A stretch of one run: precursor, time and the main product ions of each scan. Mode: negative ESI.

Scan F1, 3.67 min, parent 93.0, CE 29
(92.7, 100)
(91.8, 9)

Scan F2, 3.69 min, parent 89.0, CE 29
(88.8, 100)
(71.0, 1)

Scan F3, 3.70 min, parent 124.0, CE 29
(123.9, 44)
(105.9, 3)
(104.8, 7)
(92.0, 2)
(90.9, 8)
(79.6, 82)
(61.7, 100)
(59.7, 3)

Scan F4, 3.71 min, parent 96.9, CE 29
(96.7, 100)
(52.7, 3)

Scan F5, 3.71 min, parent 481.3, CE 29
(450.2, 20)
(449.2, 100)
(307.1, 4)
(172.9, 9)

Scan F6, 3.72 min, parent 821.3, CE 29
(804.4, 7)
(803.3, 34)
(789.5, 4)
(771.4, 5)
(699.3, 16)
(698.3, 100)
(666.4, 4)
(657.3, 3)
(656.2, 4)

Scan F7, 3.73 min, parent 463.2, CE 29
(445.3, 100)
(253.0, 5)
(209.1, 42)

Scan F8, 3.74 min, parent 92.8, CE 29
(92.8, 100)
(91.7, 10)

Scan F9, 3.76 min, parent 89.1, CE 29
(88.9, 100)
(87.9, 14)

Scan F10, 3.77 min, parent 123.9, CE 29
(123.9, 63)
(105.0, 6)
(91.8, 2)
(90.7, 3)
(79.6, 87)
(61.8, 100)
(59.8, 4)
(58.8, 2)

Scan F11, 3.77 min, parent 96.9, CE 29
(96.8, 100)
(52.7, 3)

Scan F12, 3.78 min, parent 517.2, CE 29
(353.1, 2)
(352.0, 16)
(351.0, 100)
(337.2, 30)
(214.9, 8)
(191.0, 3)
(178.9, 2)
(172.9, 2)

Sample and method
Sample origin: Nicotiana tabacum
Preparation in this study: Lyophilized leaf (6 mg) extracted in methanol with recovery standards on a MicroLab STAR system; split for LC and GC. LC-MS on Thermo LTQ in positive and negative ion modes.
Method: LC-MS negative ion mode, Thermo LTQ
Material: leaf
Strain: White Burley
Data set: M-CMV infected Nicotiana tabacum
